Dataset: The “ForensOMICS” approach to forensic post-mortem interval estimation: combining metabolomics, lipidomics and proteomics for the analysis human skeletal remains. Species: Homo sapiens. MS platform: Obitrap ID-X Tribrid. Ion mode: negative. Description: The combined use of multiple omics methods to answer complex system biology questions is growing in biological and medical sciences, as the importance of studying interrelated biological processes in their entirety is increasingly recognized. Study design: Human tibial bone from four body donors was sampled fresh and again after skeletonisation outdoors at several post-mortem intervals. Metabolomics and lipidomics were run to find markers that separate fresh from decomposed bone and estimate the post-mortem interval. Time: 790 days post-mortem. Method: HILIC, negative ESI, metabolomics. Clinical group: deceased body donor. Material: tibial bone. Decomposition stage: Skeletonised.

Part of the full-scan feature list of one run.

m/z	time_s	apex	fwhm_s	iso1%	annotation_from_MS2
656.883	110	1.9e5	9	-
378.916	110	1.4e5	8	-
536.882	111	1.4e5	7	-
373.043	112	5.4e5	13	28
671.415	112	2.5e5	7	22
624.406	112	1.9e5	8	-
994.100	113	1.3e6	6	64
670.412	114	6.9e5	8	-	C31H56N7O9-
461.157	114	2.2e5	9	-
529.144	114	1.6e5	9	19
393.170	115	5.8e5	9	22
660.384	115	3.5e5	9	-
597.132	115	1.5e5	6	-
395.242	115	2.7e5	5	25
447.062	116	5.9e5	9	38
698.443	116	8.2e5	6	35	C33H60N7O9-
688.414	117	6.6e5	6	35
652.438	117	2.8e5	6	40
433.010	117	1.3e5	17	-
371.064	118	4.9e5	6	32
439.352	119	2.4e5	6	28
365.229	119	1.7e5	9	23
407.185	119	3.3e5	7	24
782.427	119	1.5e5	6	41
507.029	119	1.5e5	18	-
421.028	119	1.4e5	6	26
490.279	120	8.6e5	6	18
639.464	121	2.1e5	5	45
367.230	121	1.7e5	7	23
497.026	121	1.6e5	8	-
585.097	121	4.0e5	6	46
521.081	121	3.6e5	7	48
381.229	121	2.1e5	5	17
595.492	122	1.7e5	8	41
661.446	122	1.4e5	6	39
605.479	122	2.5e5	8	37
509.099	122	2.1e5	5	32
641.424	122	1.9e5	8	40
445.083	122	1.6e5	6	-
435.232	123	1.0e6	12	-
796.443	123	2.6e5	6	44
381.245	123	1.7e5	7	26
425.256	123	1.6e5	5	15
615.009	124	1.2e6	5	17
619.493	124	4.0e5	9	40
596.999	124	3.2e5	5	17
429.299	124	2.6e5	7	28
632.000	124	1.4e5	4	-
473.281	124	3.9e6	6	32	C28H42O4P-
597.508	124	8.2e5	9	43
773.546	124	7.7e5	5	50
703.571	124	3.1e5	12	-
869.269	124	2.7e5	5	35
581.047	124	1.6e5	12	54
383.219	124	1.4e5	11	-
357.216	125	2.5e5	8	25
384.235	125	2.4e5	8	25
599.523	125	9.1e6	7	41
571.492	125	1.9e5	7	38
367.245	126	4.4e6	11	20
621.505	126	3.3e6	8	39	C36H70NaO6-
631.531	126	1.9e6	11	47
689.492	126	9.8e5	9	41
851.497	126	7.0e5	6	45
399.182	126	6.4e5	7	27
943.751	126	3.6e5	6	57
439.341	126	3.4e5	5	28
757.479	126	3.1e5	11	-
436.235	126	2.3e5	12	-
1011.738	126	2.1e5	7	57
805.492	126	1.9e5	5	43
1066.993	126	1.7e5	6	28
741.456	126	1.6e5	8	35
489.276	127	3.9e6	5	33
821.487	127	1.1e6	6	46
811.459	127	2.1e5	5	44
775.481	127	1.8e5	5	48
613.110	127	1.6e5	6	46
825.467	127	1.6e5	11	-
683.475	127	1.5e5	6	44
1075.746	127	1.5e5	5	55
484.308	128	6.5e5	11	34
598.394	128	3.5e5	13	-
429.215	128	2.1e5	11	-
704.573	128	1.6e5	12	-
679.464	128	1.4e5	9	-
745.618	128	4.9e5	12	56
503.219	128	3.5e5	13	-
481.352	129	1.4e5	5	34
681.001	130	6.6e5	6	16
419.049	130	4.5e5	9	31
659.115	130	3.8e5	5	51
665.006	130	3.0e5	5	18
616.985	130	2.4e5	6	-
571.206	130	2.0e5	13	-
583.117	131	2.3e5	5	57
730.997	134	1.7e5	7	39
715.002	134	1.9e5	6	18
417.242	139	2.1e5	5	35	C28H33O3-
507.119	141	2.4e5	5	43
653.403	142	1.8e5	5	40
611.486	143	1.5e5	7	-
691.395	145	2.4e5	6	47
701.424	145	4.4e5	6	45	C40H61O10-
655.418	145	2.5e5	6	38
733.134	145	1.9e5	7	57
657.136	145	1.9e5	6	57
479.372	146	4.5e5	6	32
718.414	146	1.5e5	6	-
689.445	149	3.3e5	5	35
479.328	149	1.5e5	5	34
607.455	149	1.4e5	6	31
579.346	150	2.1e5	7	44
493.067	152	2.1e5	9	44
659.435	152	4.5e5	6	43
405.266	152	3.4e5	6	30
416.079	152	3.0e5	5	29
649.406	152	1.7e5	6	41
416.372	154	1.4e6	5	27
581.138	156	1.4e6	5	53
571.109	156	1.8e5	5	50
463.341	157	6.2e5	6	28	C28H47O5-
372.274	157	1.5e5	6	26
645.414	160	2.3e5	6	47
591.461	162	1.4e5	5	33
731.154	162	1.6e5	7	66
495.313	163	2.1e5	10	-
368.081	166	2.7e5	75	-
473.304	167	2.4e6	6	36	C32H41O3-
475.341	167	7.1e5	4	35
659.399	167	3.2e5	14	-
505.391	167	2.4e5	8	32
587.505	168	3.3e5	5	45
511.471	168	2.7e5	4	34	C32H63O4-
663.536	168	1.8e5	4	45
367.242	168	1.2e6	10	19
465.302	168	6.8e5	5	-
481.329	168	3.2e5	12	34
403.286	168	2.4e5	10	31
446.904	168	2.1e5	16	9
390.890	168	1.6e5	16	-
377.271	169	1.1e7	11	25
491.357	169	4.3e6	14	37
355.157	169	3.0e6	6	25
449.310	169	2.1e6	15	30
658.397	169	6.9e5	13	-
419.318	169	4.4e5	13	45
544.311	169	4.3e5	10	41
452.921	169	3.5e5	13	-
371.315	169	3.5e5	6	23
405.266	169	3.5e5	6	25
520.908	169	3.0e5	10	13
384.933	169	2.9e5	16	-
691.534	169	2.6e5	8	52
378.916	169	2.5e5	18	-
509.328	169	2.5e5	5	30
569.334	169	2.3e5	12	-
588.895	169	1.8e5	8	11
439.282	169	1.7e5	10	-
514.891	169	1.7e5	8	-
564.263	169	1.7e5	6	36
458.877	169	1.5e5	13	-
405.302	169	1.4e5	12	38
660.398	169	1.4e5	12	-
513.377	170	2.1e5	6	34
374.131	170	2.0e5	5	32
537.487	171	1.6e5	4	48	C34H65O4-
613.520	172	7.2e5	7	37
580.528	172	5.1e5	5	37
616.350	172	4.8e5	13	39
453.393	172	4.0e5	6	30
380.270	172	2.1e5	12	-
727.607	172	1.8e5	7	-
511.174	172	1.7e5	15	-
397.330	172	1.4e5	6	-
394.261	173	4.8e5	14	-
578.513	173	3.1e5	5	35
730.436	173	1.4e5	16	-
563.502	174	3.4e5	6	36
466.301	174	2.4e5	10	-
593.476	175	1.9e5	8	39	C36H65O6-
381.172	176	1.8e6	8	25
370.294	176	3.6e5	6	23
360.266	176	2.3e5	5	-
487.341	177	1.6e5	5	32	C30H47O5-
369.157	177	1.4e5	26	24
577.445	178	2.2e5	5	33
655.157	179	4.3e6	5	57
387.095	179	1.4e5	5	24
645.128	180	2.4e5	6	55
537.377	181	1.5e5	8	30
419.351	183	2.2e5	5	29
635.408	184	1.4e6	5	44
385.330	185	1.4e5	16	27
805.173	187	1.5e5	5	78
369.299	188	1.9e5	5	26
797.512	190	4.5e5	5	56
355.320	191	5.4e5	18	-	C22H43O3-
381.335	191	2.2e5	19	-
521.383	195	4.3e5	7	34
959.615	201	2.7e5	4	63
367.242	203	7.1e5	7	19
394.261	203	5.0e5	8	23
569.334	203	1.4e5	8	-
399.346	203	4.0e6	7	26	C24H47O4-
383.188	203	2.4e6	5	27
492.360	203	1.1e6	10	21
379.267	203	4.4e5	8	24
481.424	203	3.3e5	8	36	C30H57O4-
615.536	203	3.1e5	5	46
508.347	203	2.8e5	8	36
731.620	203	2.4e5	5	52
481.329	203	2.3e5	7	39
544.311	203	2.3e5	7	39
567.533	203	2.2e5	4	28
658.397	204	4.0e5	9	50
551.466	204	1.7e5	7	39
723.466	205	9.8e5	5	45
517.388	205	4.0e5	6	34
616.350	205	2.2e5	10	-
362.281	206	1.8e5	4	25
372.310	207	2.5e5	4	26
729.175	210	2.6e6	5	67
746.165	211	4.9e5	5	66
719.146	211	3.9e5	5	63
387.095	211	1.6e5	7	32
369.336	211	3.7e5	18	24	C23H45O3-
590.443	211	2.5e5	8	32
427.232	214	3.1e6	6	31
417.203	215	7.9e5	6	26
381.227	215	2.1e5	5	28
577.481	218	2.5e5	10	37	C36H65O5-
913.579	218	1.9e5	6	67
951.571	221	2.8e5	6	56
915.593	221	1.7e5	5	53
961.600	221	5.9e5	5	61
978.590	222	1.7e5	6	66
354.278	225	2.0e5	6	23
618.475	231	1.8e5	6	42	C34H68NO6S-
384.355	232	7.5e5	17	-
451.339	233	1.7e5	16	-
469.258	235	2.9e5	7	26
383.351	235	2.9e6	17	-	C24H47O3-
566.245	235	2.2e5	5	40
452.268	235	1.7e5	5	25
715.625	235	1.4e5	13	-
423.309	243	1.6e5	6	27
580.500	245	2.1e5	12	-
579.497	247	6.1e5	13	-
820.184	254	7.0e5	7	70
793.165	254	4.3e5	7	66
917.170	254	1.3e5	6	78
803.194	254	2.1e6	7	75
1151.701	255	1.6e5	6	51
507.367	265	1.6e5	6	28
581.512	276	3.0e6	7	40	C36H69O5-
579.497	276	2.0e5	7	41
649.500	276	1.4e5	7	50
505.330	278	1.4e5	6	37
562.518	280	2.4e5	8	46
461.361	293	4.4e5	6	31	C29H49O4-
575.465	305	3.3e5	7	43	C36H63O5-
877.212	310	2.0e6	7	75
867.183	310	4.4e5	6	76
991.189	310	1.7e5	7	90
894.202	311	6.6e5	7	79
871.180	312	1.5e5	7	-
719.532	319	1.1e6	6	40	SM 32:1;O2, C37H75N2O6P [M+HCOO]-
745.547	326	9.2e5	7	44	SM 34:2;O2, C39H77N2O6P [M+HCOO]-
479.372	330	4.7e5	6	32	C29H51O5-
577.481	343	4.1e5	7	41	C36H65O5-
409.309	345	1.9e5	5	28
552.461	346	1.6e5	5	40
572.429	346	6.9e6	6	38
733.547	354	7.9e5	6	39
643.440	354	3.4e5	6	37
763.558	364	5.5e5	6	46
598.503	365	2.0e5	7	46	C35H68NO6-
951.230	368	2.1e6	5	89
968.220	368	6.7e5	5	81
941.201	368	4.8e5	5	83
1065.207	368	2.5e5	5	92
706.596	378	2.1e5	7	50
752.529	378	1.9e5	7	44
772.555	379	6.7e5	6	48	C42H78NO11-
762.526	379	1.5e5	6	45
906.612	383	6.9e5	5	53	C47H88NO15-
1173.755	386	4.1e5	5	96
616.350	386	2.6e5	22	45
747.563	387	1.7e7	6	45
737.535	387	3.4e5	6	45
877.519	387	2.2e5	6	57
799.527	387	2.1e5	6	41
945.506	387	1.6e5	7	53
815.550	387	2.2e6	6	44
883.536	387	7.6e5	7	44
951.523	387	3.7e5	7	43
687.538	387	2.9e5	6	44
805.521	387	1.8e5	7	49
1019.511	387	1.7e5	8	53
1175.770	390	5.1e5	6	86
659.511	392	2.7e5	6	39
773.578	394	4.7e5	7	49	SM 36:2;O2, C41H81N2O6P [M+HCOO]-
451.377	394	1.7e5	6	28
577.445	395	7.8e5	6	40
623.450	397	2.5e5	6	48
622.464	405	2.8e5	6	37
554.476	406	4.3e6	6	37	C33H64NO5-
544.448	406	2.2e6	6	34
571.467	406	1.4e6	6	-
668.454	406	1.1e6	6	48
708.612	406	2.5e5	6	48	C42H81NO4 [M+HCOO]-
698.583	406	1.5e5	7	45
593.487	406	1.5e5	5	37
744.561	408	3.4e5	6	51	C41H78NO10-
616.513	408	2.0e5	6	38
509.455	408	1.4e5	6	41
749.578	409	1.8e6	6	44	SM 34:0;O2, C39H81N2O6P [M+HCOO]-
817.566	409	2.6e5	6	42	C41H83N2NaO10P-
673.479	409	1.3e5	14	41	PA 34:1, C37H71O8P [M-H]-
535.471	411	7.5e5	6	39	C34H63O4-
580.492	412	4.3e6	5	35	C35H66NO5-
570.463	412	2.1e6	6	-
597.482	412	1.4e6	6	39
694.469	412	1.1e6	5	56
572.462	412	6.6e5	6	39
648.480	412	3.1e5	6	44	C36H67NNaO7-
593.440	413	3.1e5	5	40
699.494	414	2.1e5	14	40	PA 36:2, C39H73O8P [M-H]-
639.445	415	2.5e5	6	44
1141.225	415	2.7e5	6	-
1093.235	416	1.5e5	5	84
1042.238	416	4.8e5	5	101
1025.249	417	2.0e6	6	96
1017.219	417	6.1e5	5	61
1015.220	417	5.0e5	5	85
1139.226	417	2.6e5	5	92
1142.225	418	1.5e5	6	67
761.578	418	8.3e5	5	44	SM 35:1;O2, C40H81N2O6P [M+HCOO]-
618.471	418	2.8e5	5	36	C37H64NO6-
851.562	420	1.7e5	6	50	PI 35:0, C44H85O13P [M-H]-
561.486	421	9.0e5	8	42	C36H65O4-
607.492	421	1.8e5	6	35	C37H67O6-
606.508	425	2.0e5	6	-	C37H68NO5-
530.368	426	2.1e5	9	29
556.492	427	1.9e5	5	39
596.479	427	1.5e5	6	-
546.463	427	1.5e5	5	39
573.482	427	1.3e5	4	26
658.397	428	6.6e5	11	47
691.534	428	3.6e5	5	51
641.373	428	2.8e5	11	46
544.311	428	2.7e5	5	45
683.420	428	2.5e5	9	53
455.248	428	2.1e5	5	31
582.878	428	1.6e5	79	13
367.242	428	1.0e6	5	21
394.261	428	6.8e5	5	24
416.282	428	3.3e5	5	33
403.286	428	1.5e5	7	28
491.357	429	6.0e6	58	36
569.334	429	2.6e5	8	-
600.518	429	1.7e5	5	41	C35H70NO6-
632.496	430	1.9e5	8	-
520.908	430	1.6e5	80	12
581.432	431	2.3e5	7	-
591.460	432	8.2e5	6	39	C36H63O6-
489.393	434	9.2e5	7	32	C31H53O4-
706.488	434	2.3e5	6	45
558.463	435	1.4e6	5	35
568.492	436	2.6e6	5	38	C34H66NO5-
585.482	436	8.4e5	5	37
682.469	436	5.8e5	5	47
636.479	436	1.6e5	5	52	C35H67NNaO7-
588.474	438	7.9e5	6	36
607.455	438	7.2e5	5	39
615.492	438	3.3e5	5	42
598.503	438	1.4e6	6	36	C35H68NO6-
712.479	438	2.0e5	5	53
666.490	438	1.5e5	5	46	C36H69NNaO8-
800.586	439	1.7e5	5	48	C44H82NO11-
648.482	440	1.5e5	5	44
594.508	442	1.4e5	6	31
563.429	442	2.0e5	5	39
843.581	447	4.9e5	6	51	C43H85N2NaO10P-
911.568	447	1.8e5	6	51
775.594	447	3.0e6	6	45	C42H84N2O8P-
559.344	447	2.9e5	31	-
688.421	448	2.1e5	13	-
509.375	450	3.3e5	5	39
519.403	451	8.3e5	4	31
473.398	451	4.5e5	4	37
481.329	451	3.0e5	30	36
830.588	451	1.6e5	6	42	PC 36:2, C44H84NO8P [M+HCOO]-
801.609	454	3.0e5	6	45	SM 38:2;O2, C43H85N2O6P [M+HCOO]-
776.956	454	1.9e5	6	89
1116.257	455	4.0e5	5	101
1099.267	456	1.8e6	5	103
1091.237	456	5.8e5	5	69
1089.238	456	5.2e5	5	88
